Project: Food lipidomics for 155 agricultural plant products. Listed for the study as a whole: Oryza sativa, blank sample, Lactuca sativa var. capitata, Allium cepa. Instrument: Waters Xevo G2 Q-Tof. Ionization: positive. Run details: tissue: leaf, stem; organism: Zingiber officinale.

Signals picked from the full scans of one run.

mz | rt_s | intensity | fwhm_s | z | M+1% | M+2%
1067.571 | 176 | 1.1e3 | 3 | - | - | -
603.443 | 176 | 5.7e2 | 5 | - | - | -
128.107 | 176 | 4.1e2 | 6 | - | - | -
432.784 | 176 | 3.6e2 | 4 | - | - | -
1067.232 | 176 | 1.6e3 | 3 | - | - | -
845.477 | 176 | 4.3e2 | 4 | - | - | -
392.285 | 176 | 3.9e2 | 1 | - | - | -
818.556 | 176 | 3.2e2 | 3 | - | - | -
833.535 | 176 | 3.2e2 | 1 | - | - | -
613.483 | 176 | 3.2e2 | 2 | - | - | -
523.371 | 176 | 3.2e2 | 4 | - | - | -
427.289 | 177 | 1.0e3 | 6 | - | - | -
439.383 | 177 | 5.1e2 | 6 | - | - | -
353.281 | 177 | 4.8e2 | 2 | - | - | -
627.480 | 177 | 3.8e2 | 3 | - | - | -
839.569 | 177 | 3.3e2 | 2 | - | - | -
852.580 | 177 | 3.2e2 | 3 | - | - | -
413.304 | 177 | 8.4e2 | 3 | - | - | -
775.530 | 177 | 7.8e2 | 4 | - | - | -
776.501 | 177 | 7.0e2 | 3 | - | - | -
776.522 | 177 | 5.3e2 | 3 | - | - | -
796.521 | 177 | 4.8e2 | 3 | - | - | -
814.528 | 177 | 1.4e3 | 6 | - | - | -
170.129 | 177 | 7.4e2 | 6 | - | - | -
565.399 | 177 | 5.1e2 | 1 | - | - | -
790.570 | 177 | 3.6e2 | 5 | - | - | -
586.417 | 177 | 3.3e2 | 4 | - | - | -
628.448 | 177 | 3.1e2 | 5 | - | - | -
822.560 | 178 | 9.8e2 | 2 | - | - | -
379.266 | 178 | 7.4e2 | 3 | - | - | -
628.474 | 178 | 5.0e2 | 4 | 1 | 46 | -
756.522 | 178 | 4.4e2 | 8 | - | - | -
590.415 | 178 | 4.2e2 | 2 | - | - | -
815.500 | 178 | 3.5e2 | 4 | - | - | -
627.453 | 178 | 7.2e2 | 4 | - | - | -
359.316 | 178 | 7.2e2 | 3 | - | - | -
815.520 | 178 | 7.0e2 | 2 | - | - | -
838.571 | 178 | 5.3e2 | 5 | - | - | -
207.158 | 178 | 3.9e2 | 10 | - | - | -
865.568 | 178 | 3.8e2 | 2 | - | - | -
807.538 | 179 | 1.5e3 | 4 | - | - | -
798.552 | 179 | 8.8e2 | 4 | - | - | -
188.960 | 179 | 8.1e2 | 4 | - | - | -
866.588 | 179 | 6.9e2 | 2 | 1 | 39 | -
776.536 | 179 | 5.1e2 | 4 | - | - | -
566.376 | 179 | 4.8e2 | 6 | - | - | -
491.348 | 179 | 4.4e2 | 5 | 1 | 38 | -
828.585 | 179 | 3.2e2 | 3 | - | - | -
809.560 | 179 | 1.7e3 | 4 | 1 | 32 | -
812.511 | 179 | 1.1e3 | 2 | - | - | -
627.465 | 179 | 9.3e2 | 5 | - | - | -
371.308 | 179 | 3.6e2 | 2 | - | - | -
790.515 | 179 | 1.2e3 | 2 | - | - | -
811.500 | 179 | 1.2e3 | 4 | - | - | -
585.420 | 179 | 9.9e2 | 4 | - | - | -
609.448 | 179 | 7.0e2 | 7 | - | - | -
149.926 | 179 | 5.9e2 | 4 | - | - | -
794.567 | 179 | 3.5e2 | 2 | - | - | -
850.607 | 179 | 1.1e3 | 4 | - | - | -
829.580 | 179 | 4.9e2 | 5 | - | - | -
823.573 | 179 | 4.8e2 | 4 | - | - | -
797.559 | 180 | 3.8e2 | 5 | - | - | -
381.353 | 180 | 3.6e2 | 7 | - | - | -
467.315 | 181 | 1.4e3 | 5 | - | - | -
535.380 | 181 | 1.1e3 | 7 | 1 | 41 | -
221.153 | 181 | 9.9e2 | 6 | - | - | -
551.228 | 181 | 5.6e2 | 3 | - | - | -
995.573 | 183 | 4.3e2 | 4 | - | - | -
497.418 | 184 | 9.6e2 | 5 | - | - | -
479.409 | 184 | 4.4e2 | 3 | - | - | -
367.264 | 184 | 3.3e2 | 7 | - | - | -
964.628 | 185 | 8.0e2 | 7 | - | - | -
433.795 | 186 | 1.2e3 | 7 | 2 | 60 | -
436.339 | 187 | 9.4e2 | 9 | - | - | -
351.267 | 187 | 6.4e2 | 8 | - | - | -
450.356 | 188 | 1.3e3 | 8 | - | - | -
209.082 | 188 | 1.2e3 | 9 | - | - | -
798.559 | 188 | 9.8e2 | 13 | - | - | -
413.266 | 188 | 9.5e2 | 8 | - | - | -
451.362 | 188 | 6.6e2 | 7 | - | - | -
810.555 | 189 | 1.3e3 | 6 | 1 | 37 | -
831.531 | 189 | 9.5e2 | 7 | - | - | -
788.541 | 189 | 6.1e2 | 10 | - | - | -
799.576 | 189 | 4.4e2 | 8 | - | - | -
427.353 | 189 | 4.1e2 | 5 | - | - | -
425.793 | 189 | 3.6e2 | 10 | - | - | -
425.297 | 189 | 3.5e2 | 7 | - | - | -
613.479 | 191 | 1.4e3 | 6 | - | - | -
170.130 | 191 | 7.3e2 | 10 | - | - | -
815.573 | 191 | 6.7e2 | 6 | - | - | -
816.541 | 191 | 6.1e2 | 7 | - | - | -
776.533 | 191 | 5.1e2 | 4 | - | - | -
611.459 | 191 | 4.7e2 | 5 | - | - | -
772.540 | 191 | 3.2e2 | 8 | - | - | -
353.286 | 191 | 3.1e2 | 4 | - | - | -
796.552 | 191 | 7.6e2 | 9 | - | - | -
424.789 | 191 | 7.6e2 | 7 | - | - | -
413.301 | 192 | 8.6e2 | 5 | - | - | -
243.173 | 192 | 6.4e2 | 2 | - | - | -
396.372 | 192 | 5.6e2 | 4 | - | - | -
